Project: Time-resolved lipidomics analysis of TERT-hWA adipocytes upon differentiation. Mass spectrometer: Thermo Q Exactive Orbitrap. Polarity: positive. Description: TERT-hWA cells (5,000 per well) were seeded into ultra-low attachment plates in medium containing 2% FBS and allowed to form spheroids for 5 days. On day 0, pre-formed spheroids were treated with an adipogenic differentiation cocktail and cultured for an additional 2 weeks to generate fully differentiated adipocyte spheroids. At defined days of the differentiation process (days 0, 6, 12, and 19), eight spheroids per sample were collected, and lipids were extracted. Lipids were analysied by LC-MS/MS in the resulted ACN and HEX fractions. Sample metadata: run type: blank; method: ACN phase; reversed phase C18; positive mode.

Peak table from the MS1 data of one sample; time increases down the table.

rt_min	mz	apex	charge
19.83	375.2144	6.1e4	-
19.83	703.8678	4.2e4	-
19.87	886.7689	6.7e4	-
19.87	258.2069	4.9e4	-
19.87	346.0321	4.3e4	-
19.91	1032.7739	5.4e4	-
19.91	338.2322	4.7e4	-
19.91	913.7884	4.0e4	-
19.96	626.8453	1.2e5	-
19.96	432.9191	4.9e4	-
20.00	439.8724	5.0e4	-
20.00	555.1773	4.5e4	-
20.00	252.0507	3.7e4	-
20.05	583.8799	1.3e5	-
20.05	845.8007	5.1e4	-
20.05	448.3509	4.9e4	-
20.05	344.1857	4.8e4	-
20.05	585.4776	4.0e4	-
20.05	318.1188	3.6e4	-
20.09	616.8165	1.1e5	-
20.09	399.1785	6.5e4	-
20.09	322.2956	4.1e4	-
20.14	279.1210	4.5e4	-
20.14	613.1843	4.4e4	-
20.14	457.3507	4.0e4	-
20.14	290.8668	3.8e4	-
20.18	906.8270	9.1e4	-
20.18	719.8549	8.7e4	-
20.18	468.8906	5.3e4	-
20.18	300.2539	3.9e4	-
20.18	328.2486	3.8e4	-
20.22	308.9405	4.4e4	-
20.22	291.1936	4.1e4	-
20.27	327.3820	5.5e4	-
20.27	273.1390	5.3e4	-
20.27	267.2320	5.0e4	-
20.27	318.2279	4.4e4	-
20.31	322.2229	5.0e4	-
20.31	289.1777	4.2e4	-
20.31	638.6570	3.9e4	-
20.36	253.1050	5.2e4	-
20.36	352.2338	5.0e4	-
20.36	409.2721	4.7e4	-
20.36	803.5444	4.5e4	-
20.36	344.0351	4.5e4	-
20.36	810.7509	4.2e4	-
20.36	438.3496	3.8e4	-
20.36	492.4420	3.7e4	-
20.40	606.7879	4.3e4	-
20.40	272.2588	4.2e4	-
20.40	371.1015	4.1e4	-
20.45	431.9179	1.2e5	-
20.45	421.8891	4.7e4	-
20.45	672.5265	4.0e4	-
20.49	703.8676	4.7e4	-
20.53	285.9649	5.4e4	-
20.53	697.8502	4.7e4	-
20.53	563.3706	3.6e4	-
20.58	377.3268	5.9e4	-
20.62	684.8041	9.2e4	-
20.62	446.8884	8.1e4	-
20.62	310.2005	5.1e4	-
20.62	316.2122	4.8e4	-
20.62	563.8224	4.8e4	-
20.62	628.1940	4.3e4	-
20.62	339.1787	4.3e4	-
20.67	295.9427	5.2e4	-
20.67	377.2688	4.7e4	-
20.67	305.1722	4.0e4	-
20.76	895.7170	8.3e4	-
20.76	368.2921	4.8e4	-
20.80	752.7915	7.6e4	-
20.80	320.2436	5.7e4	-
20.80	822.7538	5.7e4	-
20.80	291.1934	4.9e4	-
20.80	267.2321	4.8e4	-
20.80	761.8239	4.0e4	-
20.80	631.8094	3.9e4	-
20.84	378.9008	8.8e4	-
20.84	285.1693	6.5e4	-
20.84	751.5141	6.4e4	-
20.84	713.5577	6.3e4	-
20.84	827.7100	5.3e4	-
20.84	344.1857	4.6e4	-
20.89	896.7984	1.1e5	-
20.89	429.3195	5.5e4	-
20.89	298.2459	5.2e4	-
20.89	308.9406	4.7e4	-
20.89	855.8290	4.5e4	-
20.89	464.2937	4.5e4	-
20.89	336.2384	4.4e4	-
20.89	328.2485	4.3e4	-
20.93	499.9054	9.2e4	-
20.93	672.7780	4.1e4	-
20.98	796.7399	7.7e4	-
20.98	289.1414	4.9e4	-
20.98	693.8373	4.7e4	-
20.98	369.2976	4.5e4	-
20.98	300.2538	4.0e4	-
21.07	801.6948	6.8e4	-
21.07	407.2797	5.5e4	-
21.07	659.5145	4.6e4	-
21.07	463.1314	4.2e4	-
21.11	777.8134	7.3e4	-
21.11	427.2462	5.6e4	-
21.11	258.1705	5.3e4	-
21.11	357.2040	4.7e4	-
21.11	306.9436	4.6e4	-
21.11	538.1459	4.4e4	-
21.15	288.2254	5.8e4	-
21.15	344.0350	5.0e4	-
21.15	672.5263	3.7e4	-
21.20	625.8504	4.5e4	-
21.20	555.1774	4.4e4	-
21.24	274.1886	5.2e4	-
21.24	316.2122	4.4e4	-
21.24	665.4612	4.4e4	-
21.29	810.7532	6.8e4	-
21.29	833.2431	4.2e4	-
21.33	310.2005	5.1e4	-
21.33	353.1940	4.5e4	-
21.33	341.0939	4.2e4	-
21.38	441.2106	5.2e4	-
21.42	830.8086	5.8e4	-
21.42	702.5372	5.7e4	-
21.42	631.8097	4.8e4	-
21.42	257.1748	4.6e4	-
21.46	820.7790	5.6e4	-
21.46	803.5437	4.5e4	-
21.46	267.2322	4.3e4	-
21.51	923.7471	9.7e4	-
21.51	381.3413	5.3e4	-
21.51	408.2311	4.9e4	-
21.51	336.2383	4.7e4	-
21.51	291.1936	4.5e4	-
21.51	701.4087	4.1e4	-
21.55	276.1809	5.8e4	-
21.55	672.7782	4.6e4	-
21.55	628.1942	4.3e4	-
21.55	283.9733	4.1e4	-
21.55	674.7756	4.1e4	-
21.60	1032.7733	5.2e4	-
21.60	268.1546	5.0e4	-
21.60	377.2690	4.5e4	-
21.64	385.2926	4.9e4	-
21.69	562.5206	5.2e4	-
21.69	638.6568	4.6e4	-
21.69	301.1633	4.4e4	-
21.69	374.3271	4.2e4	-
21.69	625.8490	4.1e4	-
21.73	897.7321	6.1e4	-
21.73	368.2922	6.0e4	-
21.73	672.5262	5.5e4	-
21.73	304.2124	5.0e4	-
21.77	567.8927	7.1e4	-
21.77	261.1312	6.0e4	-
21.77	319.2846	4.9e4	-
21.77	289.1776	4.8e4	-
21.77	295.9426	4.5e4	-
21.82	787.8421	6.1e4	-
21.82	276.1447	5.3e4	-
21.82	353.1939	4.3e4	-
21.86	556.9443	5.5e4	-
21.86	298.2459	5.1e4	-
21.86	352.2339	5.1e4	-
21.86	954.7568	4.9e4	-
21.86	295.1897	4.5e4	-
21.91	286.2744	5.2e4	-
21.91	432.9191	4.8e4	-
21.91	341.0937	4.7e4	-
21.95	274.1714	6.2e4	-
21.95	348.2023	4.9e4	-
21.95	289.1415	4.8e4	-
22.00	305.2454	8.5e4	-
22.00	830.8085	4.8e4	-
22.00	407.2800	4.7e4	-
22.00	672.7782	4.7e4	-
22.04	421.8890	5.6e4	-
22.04	431.2379	5.4e4	-
22.04	291.1940	5.3e4	-
22.04	538.1642	5.0e4	-
22.08	829.7267	6.9e4	-
22.08	824.7689	6.5e4	-
22.08	464.2936	5.6e4	-
22.08	252.0508	4.1e4	-
22.13	466.8756	4.9e4	-
22.13	803.5443	4.7e4	-
22.13	297.2792	4.5e4	-
22.13	279.1936	4.3e4	-
22.17	563.3707	5.3e4	-
22.22	355.2818	6.9e4	-
22.22	349.2370	4.7e4	-
22.26	263.0819	4.4e4	-
22.26	833.2434	4.2e4	-
22.31	612.8797	4.7e4	-
22.31	341.2669	4.5e4	-
22.35	651.8675	1.0e5	-
22.35	326.2543	5.9e4	-
22.35	253.1050	5.5e4	-
22.35	456.2303	4.8e4	-
22.35	463.1314	4.8e4	-
22.39	279.1803	4.9e4	-
22.44	462.1472	7.7e4	-
22.44	304.2123	5.0e4	-
22.44	563.8223	4.8e4	-
22.44	381.3411	4.7e4	-
22.44	405.2638	4.2e4	-
22.44	296.2073	4.1e4	-
22.44	281.2109	4.1e4	-
22.48	344.0350	5.5e4	-
22.48	392.2287	4.7e4	-
22.48	374.3270	4.6e4	-
22.53	954.7567	4.5e4	-
22.53	538.1469	4.1e4	-
22.57	536.8035	6.8e4	-
22.57	375.2141	5.8e4	-
22.57	295.1896	5.5e4	-
22.57	305.1721	4.7e4	-
22.62	601.4722	4.6e4	-
22.62	606.7880	4.4e4	-
22.62	504.3605	4.2e4	-
22.66	665.4616	5.1e4	-
22.66	368.2923	5.0e4	-
22.66	346.0321	4.8e4	-
22.66	478.9277	4.2e4	-
22.66	343.1159	4.2e4	-
22.70	910.7929	5.5e4	-
22.70	701.4095	4.9e4	-
22.75	283.1755	5.3e4	-
22.79	377.2690	4.8e4	-
22.79	322.2956	4.7e4	-
22.79	291.1568	4.7e4	-
22.79	441.2107	4.7e4	-
22.79	631.8102	4.5e4	-
22.84	399.2003	5.4e4	-
22.84	273.1390	5.0e4	-
22.88	750.7944	1.0e5	-
22.88	330.2641	5.8e4	-
22.88	327.3819	4.5e4	-
22.88	262.0506	4.1e4	-
22.92	420.2599	4.8e4	-
22.92	344.1858	4.0e4	-
22.97	909.7892	7.8e4	-
22.97	353.1939	5.1e4	-
22.97	672.7782	4.7e4	-
23.06	904.8335	7.5e4	1
23.06	563.8221	5.2e4	-
23.06	276.1446	4.7e4	-
23.06	306.2641	4.0e4	-
23.10	439.8724	5.5e4	-
23.10	1032.7740	5.1e4	-
23.10	258.2068	4.7e4	-
23.10	349.2371	4.0e4	-
23.15	641.8386	9.3e4	-
23.15	315.1499	5.3e4	-
23.15	295.9426	5.3e4	-
23.15	267.2320	5.2e4	-
23.15	355.1732	4.8e4	-
23.15	407.2795	4.5e4	-
23.15	460.3061	4.2e4	-
23.15	283.9731	3.9e4	-
23.19	674.7753	4.7e4	-
23.24	363.9302	1.0e5	-
23.24	613.1838	5.4e4	-
23.24	830.8086	4.9e4	-
23.28	310.9133	6.1e4	-
23.28	421.8889	6.0e4	-
23.32	257.1747	4.7e4	-
23.37	319.2846	5.5e4	-
23.37	305.1721	4.9e4	-
23.37	267.2686	4.2e4	-
23.42	954.7563	5.0e4	-
23.42	489.8766	4.8e4	-
23.42	334.2951	4.5e4	-
23.42	568.3254	4.4e4	-
23.42	631.8092	4.4e4	-
23.42	602.8508	4.4e4	-
23.42	635.8798	4.3e4	-
23.42	538.1457	4.2e4	-
23.46	274.1713	4.8e4	-
23.46	380.2283	3.9e4	-
23.50	514.8764	5.3e4	-
23.50	297.2791	4.0e4	-
23.55	750.5596	6.0e4	-
23.55	407.2794	5.3e4	-
23.55	374.3270	5.1e4	-
23.55	385.2923	4.2e4	-
23.59	279.1802	5.6e4	-
23.59	665.4610	5.0e4	-
23.59	369.2977	4.5e4	-
23.59	307.1519	4.4e4	-
23.64	291.1936	4.3e4	-
23.68	332.9159	4.5e4	-
23.73	470.8126	7.1e4	-
23.73	402.3582	6.3e4	-
23.73	268.1545	4.2e4	-
23.77	272.2588	5.5e4	-
23.81	377.2689	5.5e4	-
23.86	349.2371	5.4e4	-
23.86	606.7880	4.9e4	-
23.86	672.7779	4.9e4	-
23.86	348.2021	4.8e4	-
23.86	328.2485	4.7e4	-
23.86	295.1898	4.7e4	-
23.90	409.2719	4.8e4	-
23.95	300.2539	4.5e4	-
23.99	269.0745	6.6e4	-
23.99	359.8592	4.6e4	-
24.04	305.1722	5.1e4	-
24.04	371.1013	4.9e4	-
24.04	286.1652	4.5e4	-
24.08	344.1856	6.0e4	-
24.08	538.1463	4.9e4	-
24.08	563.3707	4.8e4	-
24.08	257.1748	4.7e4	-
24.12	375.2143	5.7e4	-
24.12	267.2321	5.5e4	-
24.17	278.2694	6.2e4	-
24.17	336.2384	5.2e4	-
24.17	427.2461	5.2e4	-
24.17	429.3194	5.1e4	-
24.17	252.0507	5.0e4	-
24.17	665.4617	4.8e4	-
24.17	276.1447	4.7e4	-
24.17	263.0818	4.5e4	-
24.17	291.1567	4.4e4	-
24.21	339.1783	5.8e4	-
24.21	334.2951	5.5e4	-
24.21	585.4775	5.0e4	-
24.21	276.2619	4.5e4	-
24.26	309.2838	5.8e4	-
24.26	463.1315	5.8e4	-
24.26	341.0937	5.2e4	-
24.35	357.2039	6.1e4	-
24.39	274.1715	5.3e4	-
24.39	303.9851	4.4e4	-
24.43	341.2669	5.9e4	-
24.48	787.8414	5.9e4	-
24.48	279.1939	4.3e4	-
24.52	456.2303	5.3e4	-
24.52	355.1731	5.0e4	-
24.52	341.0937	4.7e4	-
24.57	316.2121	5.4e4	-
24.57	604.7907	5.1e4	-
24.57	267.2320	5.0e4	-
24.57	635.8797	4.7e4	-
24.57	514.8762	4.6e4	-
24.61	513.3718	8.5e4	-
24.61	455.3140	6.7e4	-
24.61	289.1776	5.0e4	-
24.61	555.1772	5.0e4	-
24.61	568.3254	3.8e4	-
24.66	556.9441	6.0e4	-
24.66	295.9427	5.1e4	-
24.66	350.2179	4.2e4	-
24.70	329.2303	5.5e4	-
24.70	268.1546	4.3e4	-
24.70	833.2424	3.9e4	-
24.74	432.9192	3.8e4	-
24.79	319.2845	5.6e4	-
24.79	406.2807	5.6e4	-
24.83	374.3269	5.3e4	-
24.83	263.0818	4.9e4	-
24.83	365.1939	4.6e4	-
24.83	307.3043	4.5e4	-
24.92	709.8260	8.5e4	-
24.92	371.8852	5.3e4	-
24.92	344.0350	5.1e4	-
24.92	301.9884	4.4e4	-
24.96	488.9563	8.0e4	-
24.96	631.8099	4.7e4	-
24.96	665.4614	4.3e4	-
25.01	273.1390	5.0e4	-
25.05	381.3411	5.4e4	-
25.05	391.3112	4.1e4	-
25.10	348.2022	5.9e4	-
25.10	489.8767	4.7e4	-
25.10	300.1137	4.6e4	-
25.10	268.1992	4.5e4	-
25.10	290.2774	4.1e4	-
25.14	830.8084	4.6e4	-
25.18	478.9278	5.2e4	-
25.18	672.7785	4.8e4	-
25.18	323.1825	4.4e4	-
25.23	672.5263	5.7e4	-
25.23	563.8222	5.6e4	-
25.23	344.1857	5.2e4	-
25.23	803.5440	4.7e4	-
25.27	352.2338	5.5e4	-
25.27	538.1469	4.8e4	-
25.32	261.1313	6.1e4	-
25.32	328.2485	5.4e4	-
25.32	407.2796	5.1e4	-
25.32	253.1210	4.9e4	-
25.36	427.2462	5.2e4	-
25.36	286.2744	4.6e4	-
25.41	441.2107	6.1e4	-
25.41	263.1634	4.6e4	-
25.41	560.4238	4.6e4	-
25.41	845.8007	4.5e4	-
